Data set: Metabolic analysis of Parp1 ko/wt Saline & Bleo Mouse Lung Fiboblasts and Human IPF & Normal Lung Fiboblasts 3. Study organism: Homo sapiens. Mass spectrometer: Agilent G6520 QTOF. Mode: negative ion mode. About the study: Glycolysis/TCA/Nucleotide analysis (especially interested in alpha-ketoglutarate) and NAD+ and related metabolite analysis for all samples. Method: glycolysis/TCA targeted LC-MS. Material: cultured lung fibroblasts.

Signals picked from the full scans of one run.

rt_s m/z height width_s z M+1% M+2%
984 380.007 9.5e2 21 - - -
984 1003.157 8.7e2 11 1 90 -
984 635.361 7.8e2 10 - - -
984 99.056 7.7e2 16 - - -
985 310.073 9.8e2 18 - - -
985 998.142 9.7e2 15 - - -
985 181.060 9.1e2 19 - - -
985 1024.142 8.8e2 18 - - -
985 638.143 8.8e2 16 1 33 -
985 145.061 8.7e2 16 - - -
986 160.007 2.2e3 20 - - -
986 210.088 1.8e3 16 - - -
986 1018.136 1.6e3 16 1 48 50
986 197.056 1.4e3 23 - - -
986 179.045 1.1e3 18 - - -
986 238.081 1.0e3 20 - - -
987 350.039 1.7e3 24 - - -
987 984.009 1.2e3 6 - - -
987 274.091 9.2e2 10 - - -
987 674.488 7.7e2 8 - - -
987 167.045 7.5e2 19 - - -
988 260.087 2.3e3 19 - - -
988 423.971 8.1e2 26 - - -
989 689.069 2.8e3 19 1 32 36
989 366.017 2.7e3 25 - - -
989 711.051 2.6e3 23 - - -
989 177.033 2.4e3 17 - - -
989 242.077 1.4e3 23 - - -
989 697.078 1.0e3 19 - - -
989 713.047 9.0e2 20 - - -
989 771.005 7.6e2 17 - - -
991 417.963 2.5e3 28 1 17 73
991 959.983 1.2e3 28 - - -
991 402.993 9.2e2 14 - - -
991 727.026 8.3e2 20 - - -
991 127.050 8.1e2 23 - - -
992 785.978 3.2e3 4 1 29 -
992 477.917 1.1e3 16 - - -
992 305.020 9.7e2 7 - - -
992 712.051 8.4e2 14 - - -
992 729.007 8.1e2 12 - - -
992 939.995 8.0e2 7 - - -
993 403.986 2.8e3 28 - - -
993 381.993 1.2e3 22 - - -
993 769.008 1.1e3 26 - - -
994 256.235 1.9e3 41 - - -
995 459.946 1.1e3 15 - - -
997 168.041 9.3e2 31 - - -
997 381.989 9.0e2 10 - - -
998 318.075 2.7e3 18 1 24 -
998 208.932 1.3e3 26 - - -
998 92.927 1.2e3 33 - - -
998 646.453 1.0e3 17 - - -
998 472.236 7.4e2 17 - - -
999 208.934 1.0e3 12 - - -
999 475.920 9.7e2 33 - - -
999 260.089 9.1e2 9 - - -
999 242.082 7.3e2 11 - - -
1000 285.205 1.2e3 11 - - -
1000 311.218 1.1e3 6 - - -
1000 143.106 1.1e3 57 - - -
1000 285.102 8.0e2 8 - - -
1001 99.007 7.9e2 24 - - -
1001 145.057 7.8e2 17 - - -
1001 142.999 7.6e2 20 - - -
1002 154.945 2.5e3 41 - - -
1002 245.107 9.4e2 10 - - -
1002 470.253 8.3e2 11 - - -
1003 142.020 9.5e2 21 - - -
1003 136.935 8.5e2 12 - - -
1004 226.996 1.4e3 17 - - -
1004 171.135 8.4e2 26 - - -
1005 227.202 8.5e2 14 - - -
1006 189.051 1.3e3 7 - - -
1006 210.028 1.3e3 14 - - -
1006 281.248 1.1e3 39 1 29 -
1006 261.064 1.0e3 12 - - -
1006 130.085 8.3e2 32 - - -
1007 130.050 2.3e3 10 - - -
1007 188.056 2.0e3 9 - - -
1007 261.061 1.2e3 38 - - -
1007 257.174 9.2e2 13 - - -
1008 210.030 1.6e3 7 - - -
1008 145.014 1.2e3 33 - - -
1008 115.076 1.0e3 38 - - -
1009 116.969 1.6e3 66 - - -
1009 176.045 8.2e2 39 - - -
1010 136.891 1.2e3 21 - - -
1010 121.030 8.5e2 31 - - -
1010 611.140 8.2e2 28 - - -
1010 215.126 8.0e2 12 - - -
1010 145.051 7.6e2 14 - - -
1011 129.019 2.9e3 12 - - -
1011 176.982 2.1e3 46 - - -
1011 173.082 1.2e3 14 - - -
1014 156.992 2.0e3 25 - - -
1014 192.958 1.3e3 18 - - -
1014 235.179 8.1e2 27 - - -
1015 117.016 1.5e3 15 - - -
1015 807.984 1.2e3 10 - - -
1015 635.120 1.2e3 10 - - -
1016 154.993 2.2e3 10 - - -
1016 671.095 1.1e3 13 - - -
1016 709.053 7.9e2 13 - - -
1017 190.972 1.8e3 12 - - -
1018 154.996 2.8e3 10 - - -
1018 959.983 1.4e3 6 - - -
1018 651.101 1.4e3 9 - - -
1018 228.927 1.1e3 14 - - -
1018 615.142 1.1e3 10 - - -
1018 322.043 9.7e2 15 - - -
1018 1176.241 7.5e2 7 - - -
1019 170.968 1.9e3 7 - - -
1019 256.236 1.8e3 197 - - -
1019 209.029 1.2e3 9 - - -
1019 687.077 1.2e3 10 - - -
1019 236.989 7.8e2 7 - - -
1020 308.991 1.4e3 8 - - -
1021 275.020 2.7e3 13 - - -
1021 274.021 8.3e2 8 - - -
1022 212.955 9.2e2 7 - - -
1022 588.095 9.0e2 11 - - -
1022 115.101 8.6e2 13 - - -
1023 115.072 1.5e3 18 - - -
1023 257.042 1.2e3 15 - - -
1023 630.137 1.1e3 13 - - -
1023 72.993 7.9e2 15 - - -
1024 624.048 1.4e3 12 - - -
1026 286.970 3.0e3 14 - - -
1026 959.993 2.6e3 6 - - -
1026 587.096 2.5e3 14 - - -
1026 311.011 1.2e3 17 - - -
1026 542.069 1.2e3 8 - - -
1026 496.984 1.2e3 12 - - -
1026 258.039 8.4e2 17 - - -
1026 168.041 7.5e2 7 - - -
1026 1080.008 7.4e2 158 - - -
1027 302.943 2.5e3 14 - - -
1027 536.085 1.1e3 10 - - -
1027 136.985 1.0e3 17 - - -
1027 379.070 8.8e2 18 - - -
1028 459.029 2.4e3 11 - - -
1028 243.025 1.9e3 12 - - -
1028 304.939 1.3e3 9 - - -
1028 273.036 1.3e3 10 - - -
1028 152.949 8.3e2 5 - - -
1029 560.076 1.4e3 14 1 37 -
1029 401.018 1.2e3 10 - - -
1029 481.011 1.2e3 10 - - -
1030 278.033 2.3e3 21 - - -
1030 332.042 1.4e3 15 - - -
1030 115.075 1.3e3 10 - - -
1030 364.947 1.2e3 6 - - -
1030 536.092 9.3e2 8 - - -
1030 323.000 9.1e2 9 - - -
1031 511.019 1.8e3 12 - - -
1031 171.100 1.0e3 30 - - -
1032 526.995 1.7e3 15 - - -
1032 431.033 1.3e3 7 - - -
1032 495.057 1.2e3 12 - - -
1032 728.995 8.5e2 6 - - -
1032 285.102 7.5e2 18 - - -
1033 881.023 3.2e3 142 - - -
1033 896.017 2.3e3 14 - - -
1033 827.989 2.0e3 5 - - -
1033 691.975 1.8e3 52 - - -
1033 984.006 1.7e3 56 - - -
1033 780.026 1.6e3 340 - - -
1033 785.973 1.5e3 8 - - -
1033 982.306 1.2e3 6 - - -
1033 227.200 1.2e3 26 - - -
1033 1005.971 1.1e3 14 - - -
1033 940.003 9.9e2 10 - - -
1033 581.959 9.7e2 6 - - -
1033 223.015 9.3e2 11 - - -
1034 387.000 2.2e3 15 - - -
1034 78.959 1.8e3 22 - - -
1034 188.961 1.0e3 15 - - -
1034 348.965 9.9e2 12 - - -
1035 326.982 2.5e3 13 - - -
1035 525.069 2.3e3 13 - - -
1035 264.037 1.2e3 11 - - -
1035 306.988 1.0e3 17 - - -
1035 571.039 9.7e2 15 - - -
1035 384.988 8.9e2 14 - - -
1035 547.052 7.9e2 14 - - -
1036 305.044 2.0e3 9 - - -
1036 319.039 1.7e3 18 - - -
1036 341.021 1.7e3 16 - - -
1036 134.906 1.6e3 11 - - -
1036 348.085 1.5e3 14 - - -
1036 160.962 1.3e3 20 - - -
1036 614.964 9.4e2 17 - - -
1036 408.974 8.9e2 15 - - -
1036 390.911 8.5e2 17 - - -
1036 822.104 8.3e2 18 - - -
1037 351.056 2.1e3 8 - - -
1037 118.942 1.1e3 12 - - -
1037 424.957 8.8e2 7 - - -
1037 136.931 7.9e2 8 - - -
1038 290.034 3.3e3 18 - - -
1038 378.970 3.2e3 13 - - -
1038 261.034 2.9e3 21 - - -
1038 494.045 1.6e3 15 - - -
1038 435.066 1.1e3 14 - - -
1038 296.976 1.0e3 5 - - -
1038 638.995 9.1e2 9 - - -
1038 216.912 8.4e2 8 - - -
1038 193.054 8.3e2 31 - - -
1038 249.034 7.9e2 6 - - -
1039 541.032 3.2e3 14 - - -
1039 618.083 2.3e3 14 - - -
1039 305.040 2.0e3 23 - - -
1039 676.950 9.7e2 11 - - -
1039 190.034 9.6e2 10 - - -
1039 817.037 9.4e2 12 - - -
1039 171.101 8.9e2 56 - - -
1039 839.017 8.6e2 12 - - -
1040 904.057 2.0e3 11 1 37 -
1040 926.039 1.9e3 15 - - -
1040 336.998 1.6e3 14 - - -
1040 942.014 1.6e3 13 1 34 31
1040 741.992 9.6e2 11 - - -
1040 391.569 8.8e2 11 - - -
1040 726.019 8.7e2 13 - - -
1040 630.944 7.4e2 16 - - -
1041 236.980 1.9e3 10 - - -
1041 318.977 1.9e3 18 - - -
1041 785.151 1.8e3 16 - - -
1041 888.081 1.4e3 14 1 36 -
1041 338.976 1.2e3 16 - - -
1041 281.002 1.1e3 17 - - -
1041 763.976 1.0e3 15 - - -
1041 654.974 9.3e2 7 - - -
1041 291.035 8.0e2 17 - - -
1041 801.060 7.3e2 13 - - -
1042 910.065 1.1e3 16 - - -
1042 609.072 9.2e2 17 - - -
1042 200.056 8.0e2 13 - - -
1043 582.069 2.9e3 9 1 23 -
1043 429.019 1.7e3 9 - - -
1043 620.030 1.3e3 11 - - -
1044 582.073 2.9e3 11 1 22 -
1044 382.100 1.2e3 12 - - -
1044 145.013 8.1e2 26 - - -
1045 395.974 1.7e3 12 - - -
1045 863.026 1.5e3 11 - - -
1045 192.958 1.3e3 13 - - -
1045 847.059 1.2e3 5 1 33 -
1045 666.011 1.2e3 15 - - -
1045 152.937 7.3e2 15 - - -
1046 701.991 1.8e3 16 1 35 47
1046 380.000 1.6e3 12 - - -
1046 535.035 1.5e3 12 - - -
1046 717.965 1.5e3 16 - - -
1046 885.012 1.4e3 8 1 44 -
1046 900.983 1.2e3 10 - - -
1046 681.985 9.6e2 19 - - -
1046 719.961 9.4e2 16 - - -
1046 397.972 7.5e2 17 - - -
1047 359.998 1.5e3 13 - - -
1047 624.981 1.1e3 15 - - -
1047 662.955 8.3e2 8 - - -
1048 522.040 1.7e3 11 - - -
1048 660.962 1.7e3 12 - - -
1048 664.113 1.3e3 12 - - -
1048 249.035 1.1e3 11 - - -
1048 272.087 9.8e2 29 - - -
1048 948.037 9.4e2 6 - - -
1048 640.957 8.8e2 7 - - -
1048 171.136 7.7e2 27 - - -
1049 463.033 1.8e3 13 - - -
1049 344.028 1.5e3 10 - - -
1049 991.092 1.1e3 7 - - -
1049 934.086 9.2e2 11 - - -
1049 989.046 7.9e2 14 - - -
1049 176.044 7.2e2 16 - - -
1050 669.102 2.1e3 10 - - -
1050 516.052 1.9e3 12 - - -
1050 950.062 1.8e3 11 - - -
1050 972.043 1.3e3 9 1 41 -
1050 447.058 1.1e3 11 - - -
1050 691.086 8.8e2 10 - - -
1051 424.030 2.1e3 17 - - -
1051 676.931 1.6e3 11 - - -
1051 337.055 1.5e3 11 - - -
1051 477.944 1.1e3 11 - - -
1051 988.023 1.1e3 10 - - -
1051 1013.079 8.4e2 11 - - -
1051 1063.016 8.0e2 31 - - -
1052 959.985 1.9e3 27 - - -
1052 968.011 1.1e3 17 - - -
1052 196.062 1.1e3 13 - - -
1052 441.972 1.0e3 7 - - -
1052 1005.969 1.0e3 42 - - -
1052 772.142 9.9e2 8 - - -
1052 152.939 7.3e2 21 - - -
1053 247.040 2.5e3 17 - - -
1053 428.058 2.5e3 14 - - -
1053 134.045 2.5e3 13 - - -
1053 715.097 2.1e3 9 1 29 -
1053 622.148 1.6e3 10 - - -
1053 479.944 1.3e3 10 - - -
1053 457.946 1.2e3 5 - - -
1053 789.032 1.1e3 9 - - -
1053 583.057 9.6e2 11 - - -
1053 653.139 8.0e2 12 - - -
1053 733.073 7.5e2 7 - - -
1053 434.915 7.5e2 10 - - -
1054 368.036 3.2e3 13 - - -
1054 406.011 2.5e3 13 - - -
1054 211.000 2.2e3 16 - - -
1054 313.044 2.1e3 12 - - -
1054 297.067 1.4e3 13 - - -
1054 493.916 8.8e2 13 - - -
1054 459.947 8.3e2 9 - - -
1055 165.019 2.5e3 12 - - -
1055 692.069 1.9e3 12 - - -
1055 501.987 8.6e2 5 - - -
1055 781.984 8.0e2 15 1 54 67
1056 396.959 3.2e3 11 - - -
1056 732.073 1.2e3 8 - - -
1056 405.019 9.8e2 11 - - -
1056 493.027 7.4e2 14 - - -
1057 708.046 3.4e3 9 1 27 10
1057 345.012 2.7e3 11 - - -
1057 121.029 2.5e3 14 - - -
1057 380.986 2.1e3 10 - - -
1057 647.063 2.1e3 10 1 27 -
1057 827.988 1.5e3 16 - - -
1057 344.031 1.2e3 20 - - -
1057 385.005 1.1e3 5 - - -
1057 685.009 1.1e3 10 - - -
1057 418.942 1.0e3 11 - - -
1057 281.248 1.0e3 59 - - -
1057 193.050 9.7e2 11 - - -
1057 539.947 8.6e2 11 - - -
1058 466.012 2.4e3 16 1 19 -
1058 401.004 1.3e3 17 - - -
1058 382.982 1.1e3 12 - - -
1058 280.024 1.0e3 14 - - -
1058 685.016 9.7e2 8 - - -
1058 208.936 8.0e2 9 - - -
1058 557.919 7.3e2 8 - - -
1059 254.980 3.2e3 12 - - -
1059 398.958 1.4e3 12 - - -
1059 579.962 1.2e3 12 - - -
1059 138.983 9.9e2 5 - - -
1060 173.007 2.6e3 41 - - -
1060 442.986 2.0e3 10 - - -
1060 581.953 1.0e3 14 - - -
1060 594.888 8.0e2 9 - - -
1060 601.943 7.7e2 10 - - -
1061 458.959 3.2e3 10 1 17 -
1061 154.939 3.2e3 5 - - -
1061 563.983 9.9e2 10 - - -
1061 480.949 9.6e2 12 - - -
1062 556.935 1.5e3 8 - - -
1063 308.074 9.0e2 27 - - -
1063 261.058 7.6e2 13 - - -
1065 285.099 1.0e3 56 - - -
1065 196.933 8.9e2 10 - - -
1065 540.964 7.8e2 5 - - -
1065 437.076 7.6e2 17 - - -
1066 132.030 8.7e2 24 - - -
1066 493.021 7.7e2 11 - - -
1067 134.893 1.2e3 22 - - -
1068 156.929 1.7e3 16 - - -
1071 175.946 1.3e3 35 - - -
1071 476.071 1.2e3 26 - - -
1071 281.247 9.4e2 83 - - -
1071 146.045 9.1e2 8 - - -
1073 272.866 1.8e3 21 - - -
1073 472.816 1.7e3 28 - - -
1073 336.885 1.5e3 27 - - -
1073 288.823 7.9e2 15 - - -
1074 450.835 3.0e3 26 - - -
1074 178.972 2.2e3 33 - - -
1074 252.921 1.2e3 29 - - -
1074 274.877 1.0e3 9 - - -
1075 606.065 2.5e3 18 - - -
1075 370.831 1.3e3 18 - - -
1075 312.873 1.0e3 8 - - -
1075 354.859 7.3e2 22 - - -
1076 254.911 1.8e3 8 - - -
1076 334.864 1.6e3 11 - - -
1076 291.031 9.5e2 40 - - -
1076 306.835 9.1e2 8 - - -
1076 171.138 7.3e2 4 - - -
1077 196.925 1.0e3 8 - - -
1077 410.815 7.6e2 7 - - -
1077 572.759 7.5e2 19 - - -
1078 338.987 1.2e3 22 - - -
1078 434.856 9.7e2 20 - - -
1078 490.777 8.5e2 9 - - -
1078 374.836 7.9e2 17 - - -
1079 488.791 2.8e3 28 - - -
1079 78.959 2.7e3 42 - - -
1079 426.791 1.6e3 32 - - -
1079 135.029 1.3e3 28 - - -
